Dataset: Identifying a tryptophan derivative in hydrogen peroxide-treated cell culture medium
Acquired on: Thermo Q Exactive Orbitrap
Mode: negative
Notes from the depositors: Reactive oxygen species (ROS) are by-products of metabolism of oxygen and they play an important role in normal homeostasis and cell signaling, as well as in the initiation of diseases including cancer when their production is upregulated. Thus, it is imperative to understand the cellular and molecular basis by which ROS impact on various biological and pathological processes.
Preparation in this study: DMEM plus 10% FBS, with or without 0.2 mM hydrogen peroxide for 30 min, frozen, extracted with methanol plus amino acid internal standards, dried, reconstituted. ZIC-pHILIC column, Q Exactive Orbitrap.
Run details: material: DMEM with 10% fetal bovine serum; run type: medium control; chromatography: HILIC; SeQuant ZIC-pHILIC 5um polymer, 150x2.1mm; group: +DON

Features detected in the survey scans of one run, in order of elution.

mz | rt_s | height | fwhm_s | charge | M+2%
345.128 | 663 | 3.3e4 | 12 | - | -
408.120 | 663 | 3.1e4 | 9 | - | -
161.056 | 663 | 2.8e4 | 12 | - | -
111.019 | 663 | 2.7e4 | 63 | - | -
208.037 | 663 | 2.5e4 | 13 | - | -
248.047 | 663 | 2.3e4 | 12 | - | -
232.069 | 663 | 1.7e4 | 10 | - | -
271.871 | 663 | 1.7e4 | 11 | - | -
67.029 | 663 | 1.7e4 | 32 | - | -
118.040 | 664 | 7.0e4 | 40 | - | -
190.073 | 664 | 5.2e4 | 29 | - | -
108.011 | 664 | 4.2e4 | 12 | - | -
214.073 | 664 | 2.5e4 | 32 | - | -
438.985 | 664 | 2.1e4 | 20 | - | -
318.130 | 666 | 1.5e5 | 11 | - | -
122.035 | 666 | 1.4e5 | 28 | - | -
121.051 | 666 | 1.2e5 | 34 | - | -
319.127 | 666 | 1.1e5 | 9 | - | -
186.078 | 666 | 1.0e5 | 29 | - | -
159.067 | 666 | 9.3e4 | 8 | - | -
171.067 | 666 | 8.4e4 | 28 | - | -
130.040 | 666 | 7.8e4 | 30 | - | -
172.062 | 666 | 7.0e4 | 19 | - | -
177.077 | 666 | 7.0e4 | 22 | - | -
90.009 | 666 | 6.6e4 | 26 | - | -
175.062 | 666 | 6.4e4 | 24 | - | -
324.094 | 666 | 6.1e4 | 14 | - | -
145.029 | 666 | 5.3e4 | 9 | - | -
95.024 | 666 | 4.5e4 | 45 | - | -
146.071 | 666 | 4.1e4 | 28 | - | -
216.089 | 666 | 4.0e4 | 28 | - | -
187.062 | 666 | 3.8e4 | 22 | - | -
198.078 | 666 | 3.8e4 | 38 | - | -
225.999 | 666 | 3.8e4 | 15 | - | -
146.026 | 666 | 3.7e4 | 9 | - | -
173.083 | 666 | 3.6e4 | 26 | - | -
200.094 | 666 | 3.6e4 | 28 | - | -
116.024 | 666 | 3.5e4 | 30 | - | -
158.046 | 666 | 3.5e4 | 28 | - | -
106.020 | 666 | 3.3e4 | 24 | - | -
144.056 | 666 | 3.2e4 | 44 | - | -
161.082 | 666 | 3.1e4 | 37 | - | -
134.071 | 666 | 3.1e4 | 34 | - | -
184.062 | 666 | 3.0e4 | 20 | - | -
204.088 | 666 | 3.0e4 | 39 | - | -
135.067 | 666 | 2.9e4 | 31 | - | -
188.057 | 666 | 2.7e4 | 25 | - | -
96.056 | 666 | 2.7e4 | 25 | - | -
496.216 | 666 | 2.6e4 | 7 | - | -
152.046 | 666 | 2.6e4 | 33 | - | -
230.104 | 666 | 2.4e4 | 11 | - | -
212.094 | 666 | 2.3e4 | 23 | - | -
205.071 | 666 | 2.2e4 | 61 | - | -
130.051 | 666 | 2.1e4 | 12 | - | -
200.057 | 666 | 2.1e4 | 23 | - | -
164.046 | 666 | 2.1e4 | 17 | - | -
93.008 | 666 | 2.0e4 | 29 | - | -
183.067 | 666 | 2.0e4 | 37 | - | -
211.073 | 666 | 2.0e4 | 34 | - | -
191.093 | 666 | 2.0e4 | 45 | - | -
199.074 | 666 | 2.0e4 | 47 | - | -
156.056 | 666 | 2.0e4 | 42 | - | -
133.040 | 666 | 2.0e4 | 37 | - | -
119.060 | 666 | 1.9e4 | 44 | - | -
203.093 | 666 | 1.9e4 | 20 | - | -
243.100 | 666 | 1.9e4 | 32 | - | -
185.082 | 666 | 1.9e4 | 36 | - | -
201.089 | 666 | 1.9e4 | 17 | - | -
151.082 | 666 | 1.8e4 | 16 | - | -
75.993 | 666 | 1.8e4 | 32 | - | -
189.089 | 666 | 1.7e4 | 17 | - | -
255.100 | 666 | 1.7e4 | 21 | - | -
406.903 | 666 | 1.7e4 | 23 | - | -
178.061 | 666 | 1.7e4 | 34 | - | -
120.019 | 666 | 1.7e4 | 35 | - | -
164.057 | 666 | 1.7e4 | 22 | - | -
229.084 | 666 | 1.7e4 | 29 | - | -
151.074 | 667 | 1.5e5 | 12 | - | -
128.047 | 667 | 1.2e5 | 14 | - | -
301.165 | 667 | 1.1e5 | 11 | - | -
304.071 | 667 | 8.9e4 | 9 | - | -
319.027 | 667 | 8.1e4 | 14 | - | -
168.040 | 667 | 6.5e4 | 16 | - | -
105.084 | 667 | 5.3e4 | 14 | - | -
320.024 | 667 | 5.0e4 | 11 | - | -
123.981 | 667 | 4.3e4 | 12 | - | -
297.145 | 667 | 3.6e4 | 9 | - | -
136.862 | 667 | 3.4e4 | 9 | - | -
235.056 | 667 | 3.1e4 | 9 | - | -
131.064 | 667 | 2.9e4 | 12 | - | -
492.196 | 667 | 2.8e4 | 8 | - | -
292.059 | 667 | 2.7e4 | 8 | - | -
114.056 | 667 | 2.4e4 | 11 | - | -
322.143 | 667 | 2.3e4 | 12 | - | -
173.031 | 667 | 2.3e4 | 15 | - | -
361.167 | 667 | 2.2e4 | 11 | - | -
402.022 | 667 | 2.1e4 | 12 | - | -
171.056 | 667 | 2.1e4 | 11 | - | -
474.220 | 667 | 2.0e4 | 7 | - | -
314.110 | 667 | 2.0e4 | 11 | - | -
